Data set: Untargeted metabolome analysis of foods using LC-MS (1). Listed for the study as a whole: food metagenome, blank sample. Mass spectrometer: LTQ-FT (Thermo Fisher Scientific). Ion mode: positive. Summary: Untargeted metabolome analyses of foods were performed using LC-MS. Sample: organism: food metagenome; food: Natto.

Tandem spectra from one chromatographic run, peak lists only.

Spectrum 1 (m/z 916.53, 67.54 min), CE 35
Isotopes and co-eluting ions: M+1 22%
784.2900:999 717.3755:739 254.9591:540 327.8638:408 274.3223:333 569.2411:321

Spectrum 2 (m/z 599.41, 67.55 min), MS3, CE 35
581.4841:999 423.2712:480 580.7902:334 441.3406:278 383.4126:270 393.3009:258 283.3689:199 351.5142:188 231.3307:187 240.6512:175 464.4056:160 353.4177:149 211.2381:100 268.9674:100 215.4282:82 461.2816:71 271.3213:70 563.6099:70 451.4088:68 381.3709:65 419.1649:60 405.1366:49

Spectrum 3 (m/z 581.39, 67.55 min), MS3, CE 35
405.3635:999 269.2185:477 257.1581:312 563.5146:305 365.3730:286 241.3791:279 281.3264:275 417.2863:239 253.2798:236 511.4265:211 189.0849:201 213.1939:190 267.2541:188 283.3627:163 445.2750:163 199.2888:160 215.1773:154 227.0281:152 403.4011:140 413.7247:118 335.4503:107 291.2120:105 376.4072:104 537.8672:103 295.2679:97 401.2891:94 299.0912:94 431.4814:92 423.2195:89 443.5879:89 421.7291:89 363.1841:88 379.0336:87 271.5672:81 433.4712:80 279.1246:79

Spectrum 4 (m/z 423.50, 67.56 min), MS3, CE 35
405.4881:999 283.2297:604 217.2540:586 271.2923:305 245.3069:244 285.1317:229 231.2883:189 161.0706:188 313.2650:173 393.5644:145 281.2006:125 395.5016:120 227.1417:120 353.3814:110 257.1027:108 175.1859:97 189.0999:91 297.3230:85 261.3358:81 187.3037:81 233.4901:77 201.3735:75 304.2639:70 363.2485:69 267.3792:69 243.2746:64 202.9530:62 215.3766:60 295.2833:57 311.2373:54 365.3180:54 329.3644:51 219.2281:51 307.2288:44 273.3450:44 239.1422:40

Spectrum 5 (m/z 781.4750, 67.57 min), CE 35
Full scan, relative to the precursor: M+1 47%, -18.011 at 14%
605.3088:999 581.5504:335 295.2708:215 763.2963:170 673.0724:164 441.3977:160 650.9840:110 383.4412:82 676.6091:76 374.1136:67 245.3089:65 752.1613:63 613.2983:63

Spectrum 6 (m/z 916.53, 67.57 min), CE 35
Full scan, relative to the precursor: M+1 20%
898.6682:999 719.9066:614 850.5715:476 861.9354:464 882.8232:443 835.4687:428 784.3992:425 704.5669:366 743.3299:361 645.7388:272 770.2521:251 453.4825:203 600.3937:178 581.4482:164 558.4315:154 620.6579:129 668.7507:129 799.2900:113 880.3018:98 774.2875:96

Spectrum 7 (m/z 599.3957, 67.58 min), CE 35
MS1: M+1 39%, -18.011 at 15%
581.3799:999 423.4464:606 441.3184:353 405.3769:185 351.1926:106 365.1937:78 421.4301:51 227.1806:41 247.2934:41 203.2066:40 381.2723:39 379.2637:38 419.3942:38 563.5735:37 219.1130:32 311.3006:32 245.2558:31 363.3113:31 545.3433:30 189.1409:30

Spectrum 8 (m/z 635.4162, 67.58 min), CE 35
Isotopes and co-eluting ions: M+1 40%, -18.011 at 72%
495.3469:999 494.3572:507 424.3796:237 618.3607:190 339.8637:167 605.3887:149 535.2187:134 551.3225:75 521.6650:66

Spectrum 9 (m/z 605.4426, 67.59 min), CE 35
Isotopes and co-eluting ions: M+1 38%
441.4423:999 423.3083:667 551.6216:67 569.4747:64 405.2492:54 458.8083:47 245.3094:43 561.3351:41 586.6191:34

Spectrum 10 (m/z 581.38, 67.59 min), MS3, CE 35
405.4606:999 229.1947:370 403.2665:314 563.7661:299 296.8995:279 509.6530:278 257.0572:276 269.2507:275 217.2022:246 351.5228:220 173.1978:181 379.3266:176 419.5720:158 473.6624:150 187.4102:149 281.1207:146 323.1120:141 545.4628:140 363.3868:139 457.5748:129 439.2989:120 455.0608:111 471.4094:110 381.4427:94 553.3992:92 241.2289:91 507.5394:89 349.4614:88 397.5226:84 497.5797:81 265.2123:80 535.4377:78 393.1265:78 443.5582:74 198.9362:69 227.0866:64

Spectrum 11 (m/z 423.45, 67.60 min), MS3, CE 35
405.5290:999 203.1578:909 363.3227:283 215.0393:261 299.1953:226 189.2447:215 201.0592:205 199.1806:203 255.4399:202 243.0585:188 177.2937:176 217.1887:162 207.1436:154 231.1151:154 271.2339:149 190.9828:146 323.3192:142 259.2560:140 285.3362:132 187.1675:128 145.3367:110 295.7276:105 381.2741:102 159.0042:101 161.0864:94 395.3275:78 229.1268:70 139.2092:67 313.7016:66 269.1285:65 205.4570:64 332.9438:63 146.8779:61 245.5117:56 186.3925:54 367.3697:54

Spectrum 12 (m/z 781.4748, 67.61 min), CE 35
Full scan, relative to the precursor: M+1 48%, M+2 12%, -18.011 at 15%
762.9717:999 441.3209:524 599.3010:430 423.2732:389 763.6631:296 305.1891:287 768.8798:269 605.2626:237 616.6580:205 329.2343:196 604.5602:186 587.5676:150 551.0604:137 581.2975:136 563.5283:135 588.4601:131 405.1990:117 745.1155:115 247.2573:114 380.1496:104 753.9310:100 567.0905:90 456.2787:82 327.8089:78 617.4129:77 548.2112:74 470.4129:72 391.3976:72 374.2848:72 749.5150:67 578.3450:64 727.3032:58 275.2333:56 735.4207:56 764.8221:49 708.9432:44
